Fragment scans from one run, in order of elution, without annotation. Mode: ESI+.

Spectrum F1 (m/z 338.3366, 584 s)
97.1001 | 100 / 83.0849 | 88 / 135.1163 | 81
109.1005 | 72 / 338.3415 | 69 / 149.1319 | 68
121.1015 | 67 / 100.0753 | 65 / 95.0842 | 61
303.3046 | 59 / 114.0904 | 58 / 93.0689 | 52
107.0843 | 50 / 125.0949 | 49

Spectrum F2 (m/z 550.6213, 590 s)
550.6295 | 100 / 184.8856 | 13 / 298.3463 | 7
323.1444 | 5 / 223.0911 | 5

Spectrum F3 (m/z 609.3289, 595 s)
184.8923 | 100 / 80.9506 | 76 / 607.3260 | 63
284.8181 | 55

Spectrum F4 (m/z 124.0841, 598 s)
122.0952 | 100 / 124.0859 | 25 / 106.0648 | 21
107.0712 | 16 / 121.0856 | 15 / 79.0541 | 14
120.0796 | 11 / 77.0359 | 8 / 81.0679 | 5
116.9721 | 5 / 105.0430 | 4

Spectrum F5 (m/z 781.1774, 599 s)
781.1848 | 100 / 357.0673 | 7 / 355.0694 | 5
356.0708 | 3 / 371.1029 | 3 / 341.0170 | 3
285.0095 | 3 / 301.0608 | 2 / 361.0281 | 2
359.0333 | 2 / 284.8156 | 2 / 429.0973 | 2
299.0672 | 2 / 373.0988 | 2

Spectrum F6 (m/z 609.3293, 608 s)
355.0713 | 100 / 607.3350 | 92 / 263.1237 | 79
335.1824 | 74 / 179.1042 | 71 / 353.1713 | 66
209.0768 | 65

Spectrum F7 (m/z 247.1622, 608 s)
124.0864 | 100 / 148.0857 | 25 / 165.1122 | 13
107.0609 | 8 / 189.1147 | 5 / 125.0907 | 5
83.0586 | 4 / 80.9474 | 3 / 204.8617 | 3
230.8894 | 3

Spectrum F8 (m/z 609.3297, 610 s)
609.3388 | 100 / 355.0761 | 7 / 209.0813 | 6
267.1160 | 5 / 251.0864 | 4

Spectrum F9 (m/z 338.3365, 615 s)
135.1152 | 100 / 97.0998 | 85 / 83.0849 | 65
121.0997 | 54 / 338.3397 | 47 / 107.0838 | 44
114.0902 | 43 / 97.0634 | 38 / 95.0853 | 38
303.3023 | 35 / 139.1098 | 35 / 100.0748 | 33
111.0800 | 32 / 109.1005 | 32

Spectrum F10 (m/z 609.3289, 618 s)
607.3199 | 100 / 190.8996 | 70 / 124.0857 | 69
197.0768 | 57 / 251.0848 | 54 / 359.0327 | 54

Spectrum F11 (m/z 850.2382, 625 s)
355.0689 | 100 / 371.1000 | 41 / 356.0698 | 36
429.0869 | 29 / 299.0615 | 29 / 359.0264 | 29
357.0645 | 20 / 223.0618 | 19 / 372.1013 | 13
430.0858 | 12 / 297.0824 | 11 / 281.0492 | 11
373.0952 | 11 / 300.0601 | 11

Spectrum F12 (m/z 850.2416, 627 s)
355.0685 | 100 / 356.0691 | 40 / 371.1016 | 30
299.0607 | 29 / 429.0883 | 27 / 357.0672 | 26
223.0612 | 22 / 359.0279 | 21 / 372.0984 | 15
281.0518 | 13 / 445.1244 | 13 / 341.0194 | 13
285.0114 | 12 / 373.0971 | 11

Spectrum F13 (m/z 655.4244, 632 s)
655.4327 | 100 / 460.2954 | 68 / 461.2993 | 16
445.2706 | 16 / 446.2744 | 8 / 478.3044 | 4
255.1342 | 3 / 443.2925 | 3 / 323.1408 | 2
207.0961 | 2 / 417.2415 | 2 / 462.2954 | 2
137.0542 | 2 / 228.1485 | 2

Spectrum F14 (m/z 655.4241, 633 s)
655.4335 | 100 / 460.2957 | 71 / 445.2723 | 26
461.2949 | 22 / 446.2742 | 8 / 417.2355 | 4
190.9017 | 3 / 462.2997 | 3 / 209.0824 | 3
307.1154 | 2 / 256.1353 | 2 / 653.3459 | 2
418.2534 | 2 / 607.3287 | 2

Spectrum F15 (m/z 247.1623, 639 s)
124.0858 | 100 / 148.0864 | 21 / 125.0884 | 10
165.1129 | 7 / 117.9584 | 6 / 76.9321 | 5
135.9702 | 5 / 107.0587 | 5 / 212.8826 | 4
189.1153 | 4 / 149.0784 | 4 / 211.8898 | 3

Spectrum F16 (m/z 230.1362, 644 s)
148.0850 | 100 / 230.1385 | 55 / 118.9662 | 21
107.0584 | 21 / 128.9604 | 8 / 79.0531 | 6
121.9683 | 6 / 150.0679 | 5 / 119.9775 | 5
172.0855 | 5

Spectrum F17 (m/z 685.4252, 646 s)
353.1487 | 100 / 683.6374 | 98 / 351.1761 | 88
423.1956 | 84

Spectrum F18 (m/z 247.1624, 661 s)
124.0858 | 100 / 148.0859 | 20 / 165.1123 | 10
107.0602 | 9 / 189.1115 | 4 / 125.0877 | 4
135.9697 | 3 / 83.0625 | 3

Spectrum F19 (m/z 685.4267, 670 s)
685.4342 | 100 / 683.5157 | 1 / 519.2519 | 1
423.1885 | 1 / 469.1911 | 1

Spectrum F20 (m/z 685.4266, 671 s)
685.4360 | 100 / 323.1459 | 1 / 158.9657 | 1
209.0808 | 1

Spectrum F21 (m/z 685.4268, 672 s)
685.4359 | 100

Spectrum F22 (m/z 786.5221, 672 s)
124.0855 | 100 / 607.3914 | 42 / 663.4569 | 32
495.2653 | 27 / 551.3325 | 26 / 122.0955 | 16
664.4534 | 15 / 552.3309 | 15 / 608.3936 | 9
125.0900 | 6 / 497.2711 | 5 / 235.1252 | 4
496.2688 | 4 / 369.1853 | 3

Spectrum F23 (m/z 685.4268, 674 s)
685.4357 | 100

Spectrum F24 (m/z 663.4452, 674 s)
495.2653 | 100 / 551.3286 | 84 / 607.3884 | 49
439.2020 | 36 / 496.2703 | 34 / 552.3307 | 23
608.3934 | 18 / 663.4472 | 13 / 383.1411 | 8
440.2125 | 8 / 553.3361 | 6 / 497.2661 | 6
609.4088 | 4 / 115.9639 | 3

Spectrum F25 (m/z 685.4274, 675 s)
685.4357 | 100

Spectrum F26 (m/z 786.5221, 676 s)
124.0853 | 100 / 551.3317 | 37 / 607.3904 | 37
663.4498 | 30 / 608.3917 | 24 / 495.2626 | 24
122.0956 | 23 / 552.3340 | 17 / 664.4568 | 14
496.2721 | 13 / 125.0905 | 9 / 553.3320 | 5
226.9492 | 3 / 609.3952 | 3

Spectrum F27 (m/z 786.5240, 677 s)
124.0848 | 100 / 607.3892 | 41 / 663.4530 | 40
551.3276 | 30 / 608.3864 | 27 / 664.4568 | 23
495.2602 | 21 / 122.0967 | 20 / 552.3321 | 19
125.0900 | 9 / 64.9767 | 6 / 496.2616 | 6
609.3972 | 6 / 553.3387 | 5

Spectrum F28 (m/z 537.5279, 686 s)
282.2788 | 100 / 299.3058 | 23 / 283.2815 | 18
281.2951 | 13 / 237.1125 | 7 / 335.1798 | 7
535.3057 | 6 / 90.9755 | 6 / 221.1154 | 5
80.9471 | 5 / 158.9620 | 5 / 124.0495 | 5
177.0878 | 4 / 307.1502 | 4

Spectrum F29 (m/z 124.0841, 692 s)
122.0948 | 100 / 121.0872 | 37 / 107.0715 | 25
106.0630 | 18 / 79.0533 | 18 / 77.0384 | 12
124.0854 | 11 / 105.0433 | 6 / 108.0762 | 5
120.0804 | 5

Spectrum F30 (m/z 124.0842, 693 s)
122.0953 | 100 / 121.0872 | 45 / 106.0639 | 35
107.0716 | 21 / 120.0805 | 12 / 79.0521 | 12
108.0744 | 10 / 105.0429 | 8 / 77.0395 | 8
95.0486 | 7 / 124.0810 | 6 / 81.0682 | 4

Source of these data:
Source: Mus musculus
Acquired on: maXis
Study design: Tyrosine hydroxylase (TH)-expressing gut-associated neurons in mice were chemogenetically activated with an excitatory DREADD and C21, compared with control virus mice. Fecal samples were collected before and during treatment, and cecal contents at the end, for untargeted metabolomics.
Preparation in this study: Samples extracted in 1:1 methanol/water with sulfamethazine, homogenized, dried and resuspended with sulfadimethoxine; C18 reversed-phase UHPLC-MS/MS on a Q-Exactive.
Treatment: control virus (no DREADD) with C21
Genotype: TH-Cre
Material: feces
Time: day 1 of C21
Keywords: mouse, enteric nervous system
